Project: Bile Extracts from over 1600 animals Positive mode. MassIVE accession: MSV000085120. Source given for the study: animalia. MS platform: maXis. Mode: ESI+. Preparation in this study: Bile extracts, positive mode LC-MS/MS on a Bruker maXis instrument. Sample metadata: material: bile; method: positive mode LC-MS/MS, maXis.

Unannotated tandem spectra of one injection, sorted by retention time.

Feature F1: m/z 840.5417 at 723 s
**70-100%** 840.5399
**30-70%** 584.2987
**10-30%** 585.3030
**0-10%** 226.9499	585.4387	586.3104	838.5165

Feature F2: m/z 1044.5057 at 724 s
**70-100%** 840.5400
**30-70%** 841.5436
**10-30%** 842.5455
**0-10%** 226.9443	838.4762	838.5419	839.5538	842.4288	842.7372	843.4293	843.5508	844.5572	908.5613	909.5242

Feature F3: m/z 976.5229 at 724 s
**70-100%** 840.5402
**30-70%** 841.5443
**10-30%** 584.3015	842.5443
**0-10%** 584.1538	585.3038	838.4673	838.5142	839.5354	840.3224	841.3639	842.4374	843.5320

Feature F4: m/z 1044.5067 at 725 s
**70-100%** 840.5400
**30-70%** 841.5394
**10-30%** 842.5256
**0-10%** 226.9598	584.3000	585.3206	838.5280	839.5054	841.4084	843.5616	908.5369

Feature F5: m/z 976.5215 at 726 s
**70-100%** 840.5439
**30-70%** 841.5423
**10-30%** 584.2902	838.5209	842.5455
**0-10%** 585.2888	839.5271	840.3333	843.5403

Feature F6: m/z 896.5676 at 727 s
**70-100%** 896.5744
**10-30%** 148.0048	584.3010	826.5505	827.4514	840.5204	840.5523	841.4854	841.5365	894.5435
**0-10%** 526.2661	568.3027	827.5745	828.5306

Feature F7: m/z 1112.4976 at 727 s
**70-100%** 840.5395
**30-70%** 841.5438
**10-30%** 838.5381	840.4324	842.5123
**0-10%** 576.3857	584.2898	840.2508	840.3247	840.3897	841.3503	843.5511	909.4998	910.5601

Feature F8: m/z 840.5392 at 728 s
**70-100%** 840.5385
**30-70%** 584.2980
**10-30%** 585.3021
**0-10%** 586.3031	838.5253

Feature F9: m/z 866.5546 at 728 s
**70-100%** 866.5551
**30-70%** 584.3002	864.5446
**10-30%** 585.2990
**0-10%** 331.2261	527.2973	568.2665	568.3072	569.3034	582.2866	586.2812	862.5257	863.5363	864.3654

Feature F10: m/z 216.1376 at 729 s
**70-100%** 198.1301
**30-70%** 168.0843
**10-30%** 156.0825	170.1025	199.1312
**0-10%** 128.0530	157.0566	157.0920	169.0917	175.0678	180.0841	182.1018	183.1028	198.0780

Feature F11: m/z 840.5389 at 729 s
**70-100%** 840.5380
**30-70%** 584.2964
**10-30%** 585.2994	838.5259
**0-10%** 148.0039	526.2943	544.3007	586.3046

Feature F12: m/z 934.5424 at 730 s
**70-100%** 866.5595
**30-70%** 867.5562
**10-30%** 584.2971	864.5334	866.4135	868.5520
**0-10%** 585.3017	865.5481	866.2803	866.3258	869.5549

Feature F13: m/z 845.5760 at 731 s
**70-100%** 526.2927
**30-70%** 148.0063	527.2988	544.3064
**10-30%** 528.3029	545.3110	562.3146	563.3213	585.3021	826.5648	841.5436	842.5452	843.5422	845.5764

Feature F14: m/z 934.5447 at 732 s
**70-100%** 866.5538
**30-70%** 867.5618
**10-30%** 584.3002	864.5312	866.4197	868.5615
**0-10%** 585.3015	586.3046	865.5020	865.5579	869.5502

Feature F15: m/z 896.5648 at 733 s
**70-100%** 896.5645
**0-10%** 226.9509	352.9037	568.3103	569.2987	584.2983	600.2825	824.5510	825.5409	826.5421	827.5413	866.5519	893.5664	894.5482

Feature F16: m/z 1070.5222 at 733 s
**70-100%** 866.5563
**30-70%** 867.5610
**10-30%** 868.5530
**0-10%** 226.9538	584.2917	584.3126	585.2966	840.5515	864.4520	864.5428	865.5438	866.3608	869.5570	934.5455

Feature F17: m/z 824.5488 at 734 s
**70-100%** 504.3118	568.3039
**30-70%** 379.2874	528.3119	569.3115	824.5409
**10-30%** 146.9866	148.0080	158.9705	226.9474	253.1927	380.2923	505.3162	506.3053

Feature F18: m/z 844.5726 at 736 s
**70-100%** 526.2931
**30-70%** 148.0056	527.2969	544.3043
**10-30%** 528.2988	545.3096	562.3125	584.2979	585.3034	826.5613	840.5415	841.5369	842.5432	844.5719

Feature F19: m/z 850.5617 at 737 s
**70-100%** 568.2997
**30-70%** 148.0036	850.5535
**10-30%** 150.0011	226.9522	526.2909	528.3082	569.2988	596.2587
**0-10%** 504.3153	527.3042	545.3034	570.2930	578.2279

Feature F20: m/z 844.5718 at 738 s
**70-100%** 526.2966
**30-70%** 148.0064	527.2967	544.3029
**10-30%** 528.3022	545.3092	562.3182	584.3021	840.5443	841.5374	842.5417	844.5756
**0-10%** 585.2987	719.5475

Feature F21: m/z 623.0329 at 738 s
**70-100%** 540.0055	623.0331
**30-70%** 477.9848	558.0200
**10-30%** 331.9499	353.9570	393.9784	413.9701	415.9639	455.9874	475.9908	541.0121
**0-10%** 269.9386	351.9546

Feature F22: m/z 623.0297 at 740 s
**70-100%** 540.0041	623.0315
**30-70%** 477.9851	558.0164
**10-30%** 291.9391	331.9529	351.9596	393.9695	413.9734	415.9706	455.9833	457.9838	475.9852	541.0047

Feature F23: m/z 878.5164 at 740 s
**70-100%** 594.2558	596.2579
**30-70%** 558.2302	578.2453	597.2623	598.2530
**10-30%** 559.2074	559.2441	560.2350	576.2374	577.2432	580.2494	595.2587	614.2621

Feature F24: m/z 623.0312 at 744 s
**70-100%** 540.0042	623.0312
**30-70%** 477.9852	558.0182
**10-30%** 331.9493	393.9677	413.9765	415.9724	455.9875	475.9926	541.0068
**0-10%** 289.9482	351.9568	457.9845

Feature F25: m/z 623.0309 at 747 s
**70-100%** 540.0052	623.0334
**30-70%** 477.9896	558.0146
**10-30%** 331.9578	393.9694	413.9763	415.9728	455.9856	475.9944	541.0070
**0-10%** 289.9480	351.9516	478.9804

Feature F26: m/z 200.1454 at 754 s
**70-100%** 170.0980	200.1447
**30-70%** 171.1025
**10-30%** 131.9783	143.0755	147.9682	149.9901	157.0901	183.1059
**0-10%** 132.9520	149.9676	172.1085	184.1077	198.1264

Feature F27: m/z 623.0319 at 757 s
**70-100%** 540.0052	623.0313
**30-70%** 477.9921	558.0171
**10-30%** 331.9546	393.9709	413.9780	415.9740	455.9865	475.9949	541.0108
**0-10%** 289.9468	351.9606	457.9803

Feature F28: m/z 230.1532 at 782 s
**70-100%** 198.1295
**10-30%** 156.0826	169.0844	199.1341
**0-10%** 123.9486	166.0510	167.0751	168.0683	168.0874	181.9471	182.0972	187.9334	198.0645	204.9543

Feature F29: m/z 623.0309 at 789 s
**70-100%** 540.0058	623.0309
**30-70%** 477.9892	558.0154
**10-30%** 331.9563	393.9687	413.9764	415.9715	455.9845	475.9930	541.0107
**0-10%** 289.9437	351.9623	457.9832

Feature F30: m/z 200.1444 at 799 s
**70-100%** 200.1458
**30-70%** 170.0991	171.1044
**0-10%** 143.0757	157.0760	157.0897	158.0611	168.0776	172.1154	176.9774	182.0985	185.1164	194.9959	198.1284

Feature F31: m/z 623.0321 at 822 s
**70-100%** 540.0055	623.0313
**30-70%** 477.9914	558.0139
**10-30%** 331.9553	393.9708	413.9773	415.9709	455.9855	475.9939	541.0110
**0-10%** 289.9426	351.9615	457.9854
